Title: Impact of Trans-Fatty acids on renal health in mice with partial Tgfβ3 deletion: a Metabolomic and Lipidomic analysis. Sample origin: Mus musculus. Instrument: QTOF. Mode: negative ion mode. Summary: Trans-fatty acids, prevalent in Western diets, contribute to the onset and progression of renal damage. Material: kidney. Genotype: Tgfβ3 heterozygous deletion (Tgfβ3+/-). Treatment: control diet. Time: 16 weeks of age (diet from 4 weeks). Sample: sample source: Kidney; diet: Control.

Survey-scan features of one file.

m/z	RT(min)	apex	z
826.444	18.36	4.1e3	1
807.520	18.36	3.8e3	1
812.464	18.36	1.2e3	-
99.945	18.36	1.1e3	-
836.473	18.38	2.4e3	1
327.184	18.38	1.4e3	-
817.419	18.38	1.4e3	-
698.629	18.40	1.8e3	-
656.575	18.41	3.2e3	1
734.591	18.41	2.0e3	-
834.526	18.41	1.3e3	-
763.526	18.41	1.2e3	-
683.595	18.43	3.6e3	-
620.598	18.43	1.7e3	-
745.464	18.43	1.3e3	-
967.103	18.43	1.3e3	-
748.542	18.45	2.3e3	1
736.570	18.45	1.2e3	-
833.511	18.45	1.0e3	-
265.972	18.46	2.0e3	-
299.027	18.46	9.6e2	-
86.954	18.48	1.1e3	-
834.674	18.51	4.0e3	-
1026.127	18.51	1.3e3	1
1104.135	18.51	1.1e3	-
1061.635	18.53	1.6e3	-
256.935	18.53	1.1e3	-
1070.585	18.53	1.1e3	-
460.001	18.55	1.7e3	-
1111.175	18.55	1.5e3	-
1003.602	18.56	3.0e3	-
835.678	18.56	1.3e3	-
989.622	18.56	1.2e3	-
861.669	18.56	1.1e3	-
1002.597	18.58	2.9e3	-
797.653	18.58	2.3e3	1
987.630	18.58	1.2e3	-
1005.606	18.58	1.2e3	-
1071.588	18.58	1.0e3	-
957.600	18.60	9.6e2	-
1098.191	18.61	1.1e3	-
816.577	18.61	1.0e3	-
198.892	18.63	1.2e3	-
988.622	18.65	1.8e3	-
1025.585	18.65	1.6e3	1
874.673	18.65	1.2e3	-
1093.571	18.65	1.1e3	-
201.896	18.65	1.1e3	-
774.556	18.66	2.8e3	1
924.673	18.66	1.9e3	-
1024.581	18.66	1.0e3	-
790.547	18.66	1.0e3	-
1062.638	18.66	1.0e3	-
682.591	18.68	4.2e3	-
773.478	18.68	1.1e3	-
810.682	18.68	1.0e3	-
713.594	18.68	9.8e2	-
760.607	18.70	2.5e3	1
684.591	18.70	2.0e3	-
777.556	18.70	1.3e3	-
762.587	18.70	1.2e3	1
296.991	18.70	9.9e2	-
646.615	18.71	1.6e3	1
757.517	18.71	1.5e3	1
310.964	18.73	1.8e3	-
803.449	18.73	1.4e3	-
792.416	18.75	2.4e3	1
804.445	18.75	1.2e3	-
812.474	18.76	1.7e3	1
858.619	18.76	1.2e3	-
981.648	18.76	1.1e3	-
114.949	18.76	1.0e3	-
121.029	18.76	1.0e3	-
802.445	18.78	2.8e3	-
920.649	18.78	1.4e3	1
861.641	18.78	1.1e3	-
356.029	18.81	1.2e3	-
256.936	18.81	1.2e3	-
264.965	18.83	4.1e3	-
822.603	18.83	1.2e3	-
299.935	18.85	3.0e3	-
1115.144	18.85	1.8e3	-
607.039	18.85	1.7e3	-
744.048	18.85	1.2e3	-
668.619	18.86	2.3e3	1
878.703	18.88	2.8e3	-
311.962	18.88	1.1e3	-
913.661	18.90	2.9e3	-
860.635	18.90	1.6e3	-
180.917	18.90	1.1e3	-
672.027	18.90	1.0e3	-
255.942	18.90	9.7e2	-
448.977	18.91	9.7e2	-
294.993	18.93	3.9e3	-
110.981	18.98	1.2e3	-
790.546	18.98	1.2e3	-
876.687	18.98	1.0e3	-
818.067	18.98	1.0e3	-
523.989	18.98	1.0e3	-
760.607	19.00	3.9e3	1
771.482	19.00	2.7e3	1
762.584	19.00	2.4e3	1
914.665	19.00	1.6e3	-
646.614	19.01	3.9e3	1
787.537	19.01	9.9e2	-
774.556	19.03	3.9e3	1
859.523	19.03	1.6e3	1
1096.196	19.03	1.4e3	-
381.232	19.06	9.6e2	-
892.087	19.08	9.8e2	-
779.541	19.13	3.4e3	1
769.507	19.13	1.9e3	1
606.038	19.15	3.3e3	-
1117.140	19.15	1.4e3	-
765.623	19.15	1.3e3	1
828.462	19.15	1.2e3	1
697.611	19.15	1.1e3	-
1113.169	19.16	1.1e3	-
225.916	19.16	9.9e2	-
1101.145	19.20	1.6e3	-
596.009	19.21	1.7e3	-
262.859	19.21	1.5e3	-
1102.142	19.25	1.8e3	1
330.951	19.25	1.1e3	-
448.976	19.25	1.1e3	-
1100.146	19.26	1.6e3	-
608.037	19.26	1.3e3	-
666.065	19.28	1.1e3	-
385.981	19.30	3.5e3	-
1112.171	19.30	1.6e3	-
255.010	19.30	1.5e3	-
339.988	19.31	2.0e3	-
329.029	19.31	1.8e3	-
99.945	19.31	1.1e3	-
672.026	19.31	9.7e2	-
459.003	19.33	2.7e3	-
871.691	19.33	2.3e3	1
534.019	19.33	1.3e3	-
376.949	19.33	1.2e3	-
1118.137	19.35	1.2e3	1
1116.140	19.36	1.8e3	-
255.941	19.38	1.0e3	-
1126.168	19.45	2.8e3	-
1114.147	19.45	1.9e3	-
329.958	19.46	1.1e3	-
1026.596	19.48	9.8e2	-
68.996	19.50	1.1e3	-
328.981	19.50	1.0e3	-
355.029	19.51	4.1e3	-
1005.617	19.51	3.2e3	-
989.645	19.51	1.4e3	-
1097.198	19.51	1.3e3	-
150.962	19.51	1.0e3	-
990.637	19.53	2.1e3	1
1063.651	19.53	1.6e3	1
888.118	19.53	9.7e2	1
1004.613	19.55	3.1e3	-
876.682	19.55	1.1e3	-
800.673	19.56	1.1e3	-
850.665	19.56	1.1e3	1
1007.622	19.58	1.3e3	-
188.947	19.58	1.0e3	-
995.664	19.60	4.0e3	1
1124.169	19.60	2.7e3	-
1127.167	19.60	1.7e3	1
911.657	19.63	1.3e3	1
804.460	19.63	1.2e3	1
929.684	19.65	2.5e3	1
849.662	19.65	1.9e3	-
799.669	19.65	1.8e3	-
1072.601	19.65	1.1e3	1
1006.621	19.66	1.5e3	-
1028.606	19.66	9.9e2	-
1110.174	19.68	1.9e3	-
706.635	19.68	1.6e3	1
228.990	19.68	9.8e2	-
1125.170	19.70	2.7e3	-
1095.588	19.71	1.0e3	-
233.861	19.71	9.9e2	-
93.035	19.71	9.8e2	-
1080.719	19.75	1.2e3	1
1027.601	19.76	1.5e3	-
776.572	19.80	3.3e3	1
648.630	19.80	3.0e3	-
762.623	19.80	2.9e3	1
791.558	19.80	1.6e3	1
773.495	19.81	2.0e3	1
764.601	19.81	2.0e3	1
861.539	19.81	1.9e3	1
789.550	19.83	1.2e3	-
1094.928	19.83	1.2e3	-
649.633	19.86	1.4e3	-
188.946	19.86	9.9e2	-
110.979	19.96	1.2e3	-
139.891	19.98	1.1e3	-
1185.193	20.00	1.5e3	-
1170.213	20.00	1.0e3	-
1172.207	20.06	1.1e3	-
191.930	20.08	9.6e2	-
244.983	20.10	1.1e3	-
521.992	20.15	1.8e3	-
182.897	20.16	1.2e3	-
322.889	20.16	9.9e2	-
447.975	20.18	2.7e3	-
697.654	20.18	1.6e3	-
814.100	20.18	1.1e3	-
375.951	20.20	3.6e3	-
301.932	20.20	1.3e3	-
523.988	20.20	1.0e3	-
795.569	20.20	9.6e2	-
370.003	20.23	2.1e3	-
188.948	20.23	1.0e3	-
670.029	20.25	1.5e3	-
180.917	20.25	1.2e3	-
202.935	20.25	1.0e3	-
225.916	20.26	1.2e3	-
123.878	20.26	1.0e3	-
198.892	20.35	1.1e3	-
188.943	20.36	1.2e3	-
740.678	20.36	1.1e3	-
254.936	20.40	3.2e3	-
451.969	20.40	9.7e2	-
878.088	20.40	9.7e2	-
202.930	20.41	1.3e3	-
118.943	20.41	1.1e3	-
213.915	20.41	1.1e3	-
68.996	20.41	1.0e3	-
708.651	20.43	1.8e3	1
1191.159	20.43	1.4e3	-
449.971	20.43	1.3e3	-
746.044	20.43	9.6e2	-
110.982	20.45	1.1e3	-
207.921	20.45	9.6e2	-
311.961	20.46	1.3e3	-
374.955	20.48	2.3e3	-
324.890	20.50	1.1e3	-
1174.164	20.53	1.5e3	-
1186.188	20.53	1.4e3	-
413.001	20.53	1.3e3	-
328.956	20.55	3.1e3	-
1178.155	20.56	1.1e3	-
740.082	20.58	1.0e3	-
260.915	20.58	9.9e2	-
202.934	20.60	1.4e3	-
97.946	20.60	1.2e3	-
1188.168	20.61	1.4e3	1
291.884	20.61	9.9e2	-
344.863	20.61	9.8e2	-
1176.160	20.63	1.8e3	1
239.904	20.63	1.2e3	-
305.864	20.63	9.8e2	-
1184.192	20.65	1.5e3	-
92.902	20.65	1.0e3	-
1199.189	20.66	2.0e3	1
845.949	20.66	1.1e3	-
118.943	20.68	1.1e3	-
322.888	20.68	1.1e3	-
110.979	20.70	1.2e3	-
336.869	20.70	9.9e2	-
745.046	20.73	1.0e3	-
336.858	20.75	1.0e3	-
145.897	20.76	1.3e3	-
202.936	20.78	1.3e3	-
255.941	20.80	1.4e3	-
804.069	20.80	1.2e3	-
219.967	20.81	2.0e3	-
1175.163	20.81	1.6e3	-
305.867	20.81	1.1e3	-
1198.188	20.86	1.8e3	-
310.859	20.86	9.7e2	-
117.935	20.88	1.2e3	-
143.936	20.88	1.0e3	-
291.883	20.88	1.0e3	-
1187.187	20.88	9.7e2	-
220.977	20.91	3.6e3	-
722.667	20.91	2.1e3	-
90.998	20.91	1.1e3	-
666.064	20.91	9.6e2	-
198.892	20.93	9.6e2	-
151.895	20.95	1.2e3	-
1171.214	20.95	1.1e3	-
324.888	20.95	1.0e3	-
256.935	20.96	1.5e3	-
305.862	20.96	1.2e3	-
598.007	20.96	1.1e3	-
191.931	20.98	1.4e3	-
723.672	20.98	1.1e3	-
291.883	21.01	9.7e2	-
215.866	21.05	1.0e3	-
68.996	21.08	1.2e3	-
124.935	21.08	1.1e3	-
309.859	21.08	9.6e2	-
873.705	21.10	1.1e3	-
163.979	21.10	9.7e2	-
213.916	21.11	1.1e3	-
166.923	21.13	1.0e3	-
181.926	21.15	1.3e3	-
730.051	21.15	1.0e3	-
149.908	21.15	1.0e3	-
350.861	21.16	1.2e3	-
1192.157	21.16	1.0e3	-
188.933	21.18	1.7e3	-
291.889	21.18	9.9e2	-
1202.184	21.20	9.7e2	-
202.933	21.21	1.4e3	-
147.964	21.23	2.5e3	-
1260.207	21.23	1.2e3	-
1250.179	21.25	1.7e3	-
143.937	21.25	1.6e3	-
180.915	21.25	1.6e3	-
272.867	21.25	9.9e2	-
372.900	21.25	9.6e2	-
148.952	21.25	9.6e2	-
297.046	21.26	1.1e3	-
303.862	21.26	9.6e2	-
1249.183	21.28	1.2e3	-
128.933	21.28	1.1e3	-
1251.178	21.30	1.1e3	-
255.941	21.30	1.0e3	-
225.913	21.30	9.8e2	-
336.870	21.31	1.2e3	-
116.986	21.33	9.6e2	-
354.980	21.35	1.0e3	-
151.893	21.35	9.7e2	-
207.920	21.36	1.1e3	-
768.709	21.38	1.4e3	1
113.942	21.40	1.1e3	-
236.949	21.40	1.1e3	-
270.973	21.40	1.0e3	-
305.862	21.41	1.4e3	-
233.944	21.41	1.4e3	-
308.860	21.41	1.1e3	-
266.151	21.43	9.8e2	-
295.991	21.46	1.6e3	-
178.950	21.46	1.3e3	-
386.983	21.46	9.7e2	-
291.885	21.48	1.2e3	-
260.915	21.48	1.1e3	-
219.950	21.48	1.0e3	-
143.939	21.50	1.2e3	-
269.131	21.50	1.0e3	-
243.890	21.51	1.1e3	-
166.924	21.51	1.0e3	-
336.877	21.53	1.5e3	-
152.901	21.53	1.4e3	-
745.045	21.55	9.8e2	-
310.990	21.55	9.7e2	-
293.987	21.56	2.2e3	-
1272.207	21.56	1.3e3	-
143.941	21.56	1.1e3	-
236.948	21.60	1.0e3	-
340.985	21.61	1.4e3	-
1273.208	21.63	1.4e3	-
250.983	21.63	9.7e2	-
270.974	21.65	1.2e3	-
218.985	21.66	1.4e3	-
1263.185	21.66	9.7e2	-
624.964	21.66	9.6e2	-
225.916	21.68	1.0e3	-
124.935	21.68	1.0e3	-
180.900	21.70	2.6e3	-
143.941	21.70	1.3e3	-
204.955	21.70	9.8e2	-
117.936	21.71	1.1e3	-
1274.206	21.73	1.5e3	-
330.896	21.73	1.0e3	-
215.866	21.73	1.0e3	-
202.936	21.75	1.6e3	-
1264.180	21.76	1.1e3	1
217.953	21.76	1.0e3	-
240.062	21.80	9.8e2	-
172.867	21.83	1.8e3	-
296.990	21.83	1.5e3	-
1258.210	21.85	1.2e3	-
1252.174	21.85	1.1e3	-
336.870	21.86	1.3e3	-
118.943	21.86	1.2e3	-
1248.184	21.86	1.2e3	-
160.976	21.88	2.0e3	-
272.866	21.88	1.3e3	-
339.876	21.88	9.6e2	-
365.890	21.91	1.4e3	-
308.859	21.91	1.2e3	-
236.929	21.91	1.0e3	-
233.930	21.95	1.1e3	-
229.916	21.95	1.1e3	-
191.950	21.96	2.6e3	-
306.913	21.96	1.1e3	-
188.933	22.03	1.6e3	-
353.857	22.03	1.3e3	-
416.849	22.05	1.1e3	-
412.995	22.06	1.1e3	-
1275.205	22.06	1.1e3	-
188.947	22.08	1.9e3	-
1262.189	22.08	1.1e3	-
248.884	22.08	9.6e2	-
1259.211	22.10	1.2e3	-
340.203	22.10	1.0e3	-
511.821	22.10	9.9e2	-
398.883	22.11	1.1e3	-
